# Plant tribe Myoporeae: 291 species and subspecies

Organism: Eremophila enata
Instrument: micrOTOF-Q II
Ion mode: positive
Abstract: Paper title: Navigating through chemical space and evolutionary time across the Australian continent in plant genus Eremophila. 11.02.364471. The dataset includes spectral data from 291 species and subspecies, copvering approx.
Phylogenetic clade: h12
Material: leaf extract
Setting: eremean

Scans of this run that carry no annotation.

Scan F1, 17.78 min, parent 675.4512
109.085 (4), 199.137 (4), 233.137 (4), 241.133 (3), 247.190 (3), 255.201 (3), 285.214 (7), 289.249 (19), 290.262 (9), 303.230 (16), 304.229 (10), 305.231 (3), 315.195 (4), 317.216 (6), 318.219 (5), 319.222 (7), 320.239 (5), 321.239 (31), 322.249 (5), 323.258 (3), 325.266 (3), 335.223 (9), 336.221 (7), 337.224 (4), 339.250 (100), 340.253 (46), 341.254 (7), 351.211 (3), 355.248 (5), 369.225 (4), 387.242 (7), 639.488 (3), 657.471 (3), 658.497 (4), 659.486 (4), 673.470 (5)

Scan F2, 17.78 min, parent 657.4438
95.082 (1), 109.099 (1), 265.166 (1), 267.211 (1), 273.213 (1), 285.220 (3), 301.221 (1), 303.230 (21), 304.232 (4), 317.218 (1), 319.225 (1), 319.272 (1), 321.242 (16), 322.241 (4), 337.226 (1), 339.251 (100), 340.253 (26), 341.258 (2), 357.228 (1), 641.423 (1)

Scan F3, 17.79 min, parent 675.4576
81.067 (4), 95.081 (3), 109.097 (3), 181.128 (3), 197.135 (4), 199.090 (3), 201.161 (6), 271.240 (4), 275.194 (3), 289.255 (19), 290.262 (4), 303.232 (19), 304.238 (4), 308.191 (3), 315.190 (4), 317.203 (11), 318.219 (4), 319.220 (5), 320.228 (4), 321.237 (17), 322.241 (8), 325.263 (4), 333.198 (8), 335.220 (13), 336.231 (5), 337.240 (7), 339.252 (100), 340.254 (40), 341.263 (6), 351.210 (5), 387.236 (6), 621.457 (5), 657.478 (11), 657.578 (3), 658.461 (5), 673.457 (6)

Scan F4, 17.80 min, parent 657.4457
109.100 (1), 123.117 (1), 127.108 (1), 133.100 (1), 195.130 (1), 251.158 (1), 257.227 (2), 265.177 (1), 267.201 (1), 285.217 (3), 286.222 (1), 291.228 (1), 301.211 (2), 303.232 (19), 304.229 (3), 319.220 (2), 321.239 (16), 322.243 (5), 339.251 (100), 339.392 (1), 340.255 (20), 341.267 (2)

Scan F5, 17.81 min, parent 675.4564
139.110 (6), 187.152 (5), 271.199 (6), 271.245 (7), 289.252 (27), 290.250 (7), 299.192 (6), 301.233 (8), 302.214 (5), 303.230 (21), 304.228 (6), 305.225 (6), 317.212 (20), 318.215 (8), 319.220 (13), 321.235 (30), 322.238 (11), 333.204 (10), 335.221 (19), 337.246 (6), 339.248 (100), 340.253 (42), 351.206 (8), 353.242 (6), 369.231 (6), 387.232 (11), 484.361 (6), 575.463 (6), 621.453 (7), 657.425 (12), 657.474 (15), 658.468 (6), 659.492 (8), 673.421 (7), 673.471 (10), 675.448 (6)

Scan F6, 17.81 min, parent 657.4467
109.101 (1), 123.115 (2), 225.150 (1), 233.152 (1), 257.237 (1), 265.177 (1), 285.221 (4), 286.222 (1), 301.214 (2), 303.229 (15), 304.236 (3), 321.241 (19), 322.250 (4), 339.252 (100), 340.255 (22), 341.258 (3)

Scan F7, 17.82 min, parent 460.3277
81.071 (14), 99.080 (25), 107.096 (6), 109.096 (5), 119.080 (5), 133.100 (24), 135.117 (9), 138.121 (5), 145.104 (8), 147.114 (6), 149.134 (6), 161.132 (8), 163.154 (8), 173.131 (21), 193.164 (6), 201.162 (5), 243.208 (7), 271.259 (6), 289.253 (100), 290.249 (38), 303.226 (14), 304.240 (7), 321.235 (9)

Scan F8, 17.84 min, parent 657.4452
109.098 (1), 123.115 (1), 127.110 (1), 133.101 (1), 163.149 (1), 233.151 (1), 267.209 (1), 285.223 (3), 301.201 (1), 303.229 (19), 304.235 (2), 305.244 (1), 319.220 (1), 321.242 (20), 322.242 (6), 339.252 (100), 340.254 (20), 341.253 (2)

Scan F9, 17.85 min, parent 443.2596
69.069 (9), 81.069 (12), 83.085 (20), 93.069 (18), 95.087 (24), 105.032 (47), 107.084 (12), 109.098 (22), 110.103 (9), 119.084 (19), 121.098 (25), 123.116 (41), 124.118 (8), 131.082 (10), 133.096 (17), 135.114 (29), 147.118 (8), 149.130 (16), 151.152 (8), 159.115 (10), 161.130 (10), 163.148 (9), 173.130 (8), 177.156 (9), 187.143 (17), 193.156 (10), 221.150 (9), 233.149 (9), 257.222 (14), 267.210 (22), 285.220 (40), 286.216 (13), 303.232 (100), 304.238 (27), 321.237 (27), 441.340 (13)

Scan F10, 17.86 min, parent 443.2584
69.067 (9), 81.070 (11), 83.084 (9), 93.069 (12), 95.085 (21), 105.032 (58), 105.068 (7), 107.084 (15), 109.100 (28), 119.085 (13), 121.102 (17), 123.117 (36), 133.098 (11), 135.117 (19), 145.098 (10), 147.117 (20), 149.130 (21), 159.119 (13), 161.130 (19), 163.109 (9), 163.149 (9), 175.112 (9), 175.143 (14), 187.145 (12), 193.161 (10), 215.138 (8), 215.175 (9), 221.150 (14), 233.152 (7), 257.222 (16), 267.211 (23), 275.233 (8), 285.220 (32), 303.230 (100), 304.235 (33), 321.240 (21)

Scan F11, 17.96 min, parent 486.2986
95.080 (8), 109.108 (8), 119.086 (8), 131.046 (6), 133.099 (21), 135.118 (5), 147.116 (7), 159.113 (7), 195.142 (8), 207.136 (6), 221.149 (6), 244.193 (6), 257.188 (17), 267.207 (5), 285.222 (11), 303.229 (100), 303.342 (7), 304.228 (28), 357.297 (5)

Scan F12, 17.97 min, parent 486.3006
95.083 (12), 105.068 (5), 131.046 (9), 133.101 (18), 134.097 (5), 135.115 (5), 161.129 (3), 173.158 (3), 181.130 (4), 189.128 (5), 195.142 (5), 199.142 (3), 201.161 (3), 207.137 (4), 209.148 (5), 229.194 (4), 231.168 (3), 257.187 (14), 258.194 (5), 285.227 (5), 303.229 (100), 304.232 (20), 346.048 (3), 373.111 (3), 426.416 (3)

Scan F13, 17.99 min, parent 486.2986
81.079 (2), 91.055 (3), 95.081 (4), 97.073 (3), 109.100 (4), 125.092 (2), 131.047 (6), 133.100 (22), 135.130 (5), 139.109 (3), 147.113 (2), 149.077 (2), 151.142 (2), 153.132 (3), 173.126 (3), 187.146 (3), 189.126 (3), 195.140 (3), 199.153 (2), 207.146 (2), 209.142 (4), 226.812 (3), 229.191 (6), 257.187 (38), 258.191 (3), 258.228 (3), 267.218 (3), 275.222 (2), 285.218 (6), 286.235 (4), 303.228 (100), 303.323 (4), 304.235 (34), 397.326 (2), 397.384 (2), 439.315 (4)

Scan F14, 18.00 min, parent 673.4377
109.096 (2), 123.117 (2), 133.099 (2), 221.160 (2), 225.145 (3), 233.218 (2), 251.154 (2), 257.207 (4), 263.197 (2), 267.233 (2), 271.209 (2), 275.208 (3), 285.226 (3), 291.234 (3), 301.205 (2), 303.227 (14), 304.226 (4), 305.250 (2), 306.110 (2), 317.213 (5), 318.217 (2), 319.223 (3), 321.085 (2), 321.241 (18), 322.239 (2), 335.221 (7), 336.225 (2), 336.264 (2), 337.234 (5), 339.252 (100), 340.254 (25), 341.248 (3), 355.238 (2), 369.367 (2), 371.235 (2), 619.431 (2)

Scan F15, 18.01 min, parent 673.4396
109.098 (1), 123.112 (2), 124.120 (1), 133.098 (1), 147.117 (2), 221.145 (2), 247.166 (1), 257.228 (2), 259.240 (1), 267.214 (1), 271.219 (2), 275.200 (2), 283.205 (1), 285.223 (2), 286.229 (2), 299.201 (2), 301.221 (1), 303.228 (15), 304.238 (3), 304.286 (2), 305.251 (1), 317.213 (5), 319.224 (3), 321.241 (19), 322.245 (3), 323.242 (1), 333.216 (1), 335.217 (4), 337.234 (1), 339.250 (100), 340.254 (20), 341.251 (1), 353.242 (1), 371.246 (2), 397.852 (1), 655.438 (1)

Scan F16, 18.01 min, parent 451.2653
95.086 (7), 107.080 (5), 131.047 (14), 133.098 (100), 134.102 (17), 147.112 (5), 149.058 (4), 151.104 (4), 157.094 (5), 179.064 (5), 195.134 (6), 229.191 (7), 235.736 (5), 257.169 (5), 257.197 (7), 285.220 (6), 303.233 (49), 303.296 (7), 304.236 (11), 305.240 (6)

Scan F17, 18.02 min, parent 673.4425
123.113 (2), 207.151 (1), 233.159 (1), 247.164 (1), 257.180 (1), 265.169 (1), 275.201 (2), 285.218 (3), 291.226 (1), 301.212 (1), 303.231 (12), 304.237 (3), 317.209 (5), 319.225 (2), 321.244 (18), 322.247 (3), 335.229 (4), 337.235 (3), 339.251 (100), 340.257 (21), 341.258 (3)

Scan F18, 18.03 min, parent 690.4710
123.117 (3), 257.192 (3), 301.201 (3), 303.225 (12), 303.284 (3), 304.278 (4), 319.232 (4), 321.243 (8), 322.285 (3), 325.258 (3), 335.217 (5), 339.249 (100), 340.256 (19), 385.213 (3), 407.115 (3), 637.480 (3), 657.439 (4), 658.448 (3), 673.434 (4), 674.461 (3)

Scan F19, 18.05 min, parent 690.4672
109.063 (3), 233.174 (3), 285.222 (3), 299.213 (4), 301.208 (3), 303.228 (6), 317.205 (5), 319.227 (10), 319.279 (4), 321.246 (8), 335.207 (4), 335.288 (3), 339.252 (100), 340.257 (20), 341.257 (4), 351.328 (3), 353.246 (4), 396.712 (4), 673.413 (3)

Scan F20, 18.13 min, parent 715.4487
123.119 (7), 133.100 (10), 147.118 (11), 257.185 (7), 267.212 (10), 271.203 (24), 275.197 (9), 285.221 (27), 286.223 (8), 299.192 (19), 301.207 (12), 303.229 (73), 304.241 (10), 317.211 (51), 318.211 (15), 319.225 (16), 321.239 (26), 335.212 (31), 363.252 (46), 364.250 (14), 381.266 (70), 382.266 (31), 619.431 (12), 637.431 (17), 638.438 (11), 655.440 (23), 656.432 (18), 679.478 (7), 681.461 (15), 682.477 (8), 697.458 (100), 698.457 (56), 698.633 (8), 699.466 (13), 699.514 (17), 700.461 (9)

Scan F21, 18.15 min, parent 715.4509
102.097 (6), 109.097 (5), 119.090 (5), 133.098 (6), 267.209 (11), 271.208 (21), 272.204 (9), 275.202 (5), 285.224 (20), 289.219 (7), 299.195 (12), 303.229 (78), 304.227 (15), 304.367 (5), 317.208 (40), 319.224 (15), 321.244 (30), 322.255 (10), 335.218 (17), 336.217 (10), 345.246 (7), 363.245 (32), 364.250 (15), 364.291 (9), 381.267 (54), 382.254 (16), 619.439 (12), 637.440 (22), 638.440 (8), 655.444 (18), 656.459 (11), 679.440 (8), 697.464 (100), 698.466 (33), 699.474 (14), 715.454 (14)

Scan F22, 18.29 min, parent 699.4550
123.115 (16), 163.145 (8), 219.134 (14), 245.221 (7), 255.208 (16), 267.202 (14), 273.218 (19), 275.237 (7), 283.203 (23), 284.203 (9), 285.217 (27), 286.216 (8), 301.217 (56), 303.231 (95), 304.227 (16), 304.276 (7), 317.212 (13), 319.221 (13), 321.241 (35), 363.247 (44), 381.265 (49), 382.283 (15), 603.433 (12), 604.440 (11), 621.452 (25), 622.455 (15), 622.532 (12), 622.595 (7), 639.470 (22), 639.568 (8), 663.459 (20), 664.455 (8), 681.463 (100), 682.473 (56), 682.551 (19), 683.473 (15)

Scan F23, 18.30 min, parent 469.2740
81.071 (5), 95.082 (8), 107.086 (5), 109.100 (4), 115.072 (5), 131.044 (4), 133.100 (33), 135.115 (10), 147.115 (8), 161.130 (6), 173.130 (14), 175.150 (4), 177.125 (4), 181.116 (5), 187.148 (10), 189.167 (6), 191.172 (4), 193.152 (4), 195.137 (4), 199.146 (5), 201.161 (6), 207.133 (5), 229.194 (17), 233.150 (4), 235.169 (8), 247.165 (4), 257.189 (51), 258.191 (10), 267.205 (7), 285.219 (6), 303.230 (100), 304.238 (21), 305.239 (5), 329.249 (5), 407.329 (8), 425.341 (9)

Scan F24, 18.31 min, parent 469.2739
81.067 (4), 93.069 (4), 95.084 (9), 107.083 (3), 109.099 (6), 115.072 (6), 119.084 (6), 121.099 (3), 123.116 (4), 133.099 (29), 135.115 (7), 147.115 (5), 149.126 (3), 161.132 (4), 163.146 (4), 167.102 (3), 173.132 (14), 175.146 (3), 187.147 (8), 189.164 (5), 191.141 (3), 199.145 (3), 201.161 (5), 207.140 (6), 209.149 (6), 229.194 (14), 230.197 (4), 235.169 (5), 257.188 (34), 258.194 (7), 283.235 (3), 285.218 (6), 303.231 (100), 304.233 (28), 305.240 (5), 425.342 (5)

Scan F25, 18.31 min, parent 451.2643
81.070 (2), 91.052 (2), 93.069 (2), 95.086 (7), 105.072 (3), 109.101 (4), 123.117 (2), 131.049 (9), 132.049 (2), 133.100 (100), 134.104 (9), 135.111 (3), 145.099 (2), 147.115 (6), 149.058 (3), 149.128 (2), 151.115 (2), 159.117 (2), 161.137 (3), 163.149 (2), 173.139 (3), 175.149 (2), 187.155 (2), 189.161 (2), 193.127 (2), 195.140 (4), 207.133 (7), 209.154 (5), 229.189 (3), 247.167 (3), 257.185 (4), 267.205 (2), 285.223 (2), 303.229 (50), 304.237 (12), 349.688 (2)

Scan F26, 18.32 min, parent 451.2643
81.068 (3), 91.055 (1), 93.069 (3), 95.085 (5), 105.067 (5), 107.083 (2), 109.097 (3), 119.083 (2), 121.098 (2), 131.049 (7), 131.084 (3), 133.100 (100), 134.103 (10), 135.116 (2), 145.098 (2), 147.115 (7), 148.121 (1), 149.057 (4), 151.111 (3), 153.123 (2), 161.130 (4), 171.133 (2), 173.133 (3), 175.147 (2), 187.144 (2), 189.124 (2), 195.141 (3), 207.134 (5), 209.153 (3), 229.192 (2), 247.175 (2), 257.186 (4), 267.210 (3), 285.220 (4), 303.231 (50), 304.235 (12)

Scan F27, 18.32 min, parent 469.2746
95.085 (7), 105.066 (4), 109.102 (4), 115.075 (6), 119.086 (3), 121.098 (4), 123.113 (3), 131.049 (5), 133.099 (35), 134.109 (4), 135.116 (6), 147.113 (8), 161.133 (5), 173.130 (14), 175.150 (3), 187.148 (11), 189.128 (3), 189.161 (7), 191.171 (3), 195.132 (3), 207.134 (5), 209.156 (3), 223.168 (3), 229.192 (11), 233.150 (3), 235.165 (4), 239.179 (3), 257.190 (42), 258.190 (10), 267.206 (4), 285.219 (8), 303.230 (100), 304.233 (23), 305.232 (3), 407.322 (3), 425.327 (3)

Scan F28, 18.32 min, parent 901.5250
131.049 (2), 133.099 (6), 303.084 (1), 303.231 (100), 304.234 (18), 305.232 (2), 305.299 (1), 433.271 (3), 451.276 (19), 451.419 (1), 452.291 (6), 452.459 (1), 453.280 (2)

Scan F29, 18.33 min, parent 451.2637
81.067 (4), 91.057 (2), 93.069 (2), 95.085 (7), 105.069 (7), 107.087 (2), 109.099 (6), 123.120 (1), 131.048 (13), 133.099 (100), 134.101 (8), 135.116 (3), 145.099 (3), 147.117 (6), 149.057 (4), 151.115 (3), 159.117 (3), 161.132 (4), 175.150 (2), 177.127 (2), 187.146 (2), 189.155 (2), 195.136 (4), 207.138 (6), 207.183 (2), 209.152 (3), 229.160 (2), 229.190 (2), 233.161 (1), 247.171 (2), 257.183 (4), 267.209 (2), 285.216 (5), 303.231 (58), 304.235 (12), 305.229 (2)

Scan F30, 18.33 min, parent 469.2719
81.071 (2), 91.055 (2), 95.086 (5), 105.070 (4), 107.084 (3), 115.072 (6), 131.048 (3), 133.100 (28), 134.104 (3), 135.115 (9), 145.099 (2), 147.114 (6), 149.126 (3), 159.116 (2), 161.133 (5), 173.131 (10), 181.121 (3), 187.148 (7), 189.125 (4), 189.162 (4), 195.136 (4), 199.151 (5), 201.163 (4), 207.139 (5), 209.154 (4), 229.195 (16), 239.178 (3), 247.173 (3), 257.187 (43), 258.191 (6), 285.214 (7), 303.231 (100), 304.237 (20), 305.237 (3), 407.330 (2), 425.332 (2)

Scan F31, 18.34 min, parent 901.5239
131.047 (1), 133.100 (6), 285.214 (1), 303.230 (100), 304.235 (24), 305.245 (2), 433.279 (2), 451.282 (18), 452.286 (9), 453.295 (2), 471.524 (1)

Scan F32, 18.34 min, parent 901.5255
47.975 (1), 131.047 (3), 133.100 (4), 285.224 (1), 303.231 (100), 304.233 (21), 305.249 (2), 433.261 (2), 434.264 (1), 434.352 (1), 451.282 (21), 452.285 (5), 453.278 (2), 576.847 (1), 699.007 (1)

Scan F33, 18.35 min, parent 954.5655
47.930 (3), 285.264 (3), 303.231 (72), 304.229 (17), 321.236 (4), 433.318 (4), 451.274 (5), 469.290 (100), 470.114 (3), 470.303 (30), 471.293 (7), 486.322 (9), 487.323 (3), 487.379 (3), 537.301 (3), 595.340 (4), 940.947 (3)

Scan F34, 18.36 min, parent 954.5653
303.231 (84), 304.236 (24), 305.233 (4), 321.235 (8), 321.275 (9), 451.299 (7), 452.289 (5), 467.286 (4), 469.291 (100), 470.295 (25), 470.405 (6), 471.316 (10), 486.317 (18), 487.309 (4), 550.273 (4)

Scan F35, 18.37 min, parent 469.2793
81.067 (4), 95.085 (8), 105.073 (3), 107.083 (6), 109.100 (4), 131.048 (5), 133.099 (29), 135.114 (12), 137.133 (3), 143.104 (3), 147.114 (5), 161.128 (7), 167.106 (5), 173.132 (16), 175.143 (5), 177.166 (4), 181.124 (4), 187.146 (17), 189.160 (6), 193.160 (3), 201.164 (8), 207.138 (8), 209.151 (6), 229.194 (17), 230.197 (4), 233.153 (3), 235.167 (5), 247.168 (4), 257.187 (50), 258.192 (8), 261.181 (3), 285.220 (9), 303.230 (100), 304.233 (27), 407.329 (5), 425.340 (13)

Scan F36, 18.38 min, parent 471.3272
95.084 (22), 107.085 (13), 109.101 (18), 119.084 (13), 123.117 (11), 133.099 (37), 134.104 (14), 135.118 (12), 147.116 (12), 163.146 (12), 167.106 (22), 173.133 (23), 175.144 (18), 177.162 (16), 181.120 (21), 187.146 (58), 188.156 (16), 189.161 (64), 201.165 (29), 203.178 (18), 215.174 (12), 219.176 (11), 223.171 (11), 229.192 (25), 235.166 (20), 237.180 (15), 238.178 (10), 257.187 (40), 258.191 (22), 303.232 (100), 304.233 (51), 355.259 (13), 407.333 (25), 407.382 (11), 425.338 (49), 426.333 (19)

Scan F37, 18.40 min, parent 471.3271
95.086 (23), 109.099 (28), 115.073 (14), 119.084 (27), 121.101 (18), 123.116 (19), 133.100 (43), 149.130 (16), 153.088 (19), 163.149 (16), 167.111 (18), 173.130 (20), 175.149 (15), 177.160 (23), 181.123 (33), 187.145 (100), 189.162 (81), 201.163 (45), 203.176 (21), 215.174 (16), 219.174 (14), 223.163 (16), 229.188 (19), 235.168 (31), 237.180 (29), 247.168 (22), 249.182 (21), 257.188 (39), 257.221 (17), 275.197 (19), 283.237 (20), 303.231 (85), 304.232 (21), 407.331 (23), 425.335 (66), 426.341 (21)

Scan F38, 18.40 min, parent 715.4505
109.106 (7), 123.116 (22), 201.163 (7), 215.148 (9), 253.192 (7), 257.223 (13), 263.172 (8), 267.209 (11), 271.204 (28), 275.206 (7), 285.221 (24), 286.218 (10), 299.198 (9), 299.254 (14), 303.230 (60), 317.212 (49), 319.229 (11), 321.243 (17), 322.287 (7), 335.218 (17), 337.230 (7), 363.251 (65), 364.257 (17), 381.258 (67), 382.269 (12), 619.444 (25), 620.473 (9), 637.443 (11), 654.661 (8), 655.446 (8), 679.447 (8), 697.467 (100), 698.456 (44), 698.557 (14), 699.475 (14), 715.449 (12)

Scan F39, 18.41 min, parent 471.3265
95.083 (15), 107.083 (21), 109.101 (25), 119.085 (23), 121.098 (17), 133.100 (30), 153.090 (25), 163.148 (31), 167.105 (51), 173.134 (15), 175.147 (24), 177.160 (35), 181.121 (27), 187.149 (84), 189.160 (100), 191.177 (14), 201.162 (55), 203.178 (36), 207.170 (21), 219.172 (23), 223.166 (19), 229.196 (23), 230.195 (14), 233.189 (16), 235.165 (30), 237.181 (35), 247.168 (27), 249.186 (18), 257.187 (22), 275.197 (20), 303.229 (46), 304.234 (20), 407.332 (35), 408.332 (17), 425.337 (85), 426.341 (29)

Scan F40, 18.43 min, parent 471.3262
83.086 (18), 95.084 (21), 107.085 (22), 119.086 (23), 123.117 (27), 133.100 (30), 135.116 (20), 163.147 (31), 167.104 (46), 173.130 (31), 175.148 (28), 177.164 (30), 181.121 (38), 187.146 (100), 189.162 (55), 190.171 (16), 191.177 (23), 201.163 (62), 203.178 (44), 204.180 (16), 215.181 (16), 219.171 (20), 229.193 (23), 235.169 (47), 237.185 (36), 247.168 (33), 249.183 (19), 257.189 (23), 261.185 (17), 275.199 (22), 303.229 (54), 304.231 (19), 355.253 (18), 407.324 (27), 425.343 (95), 426.344 (25)
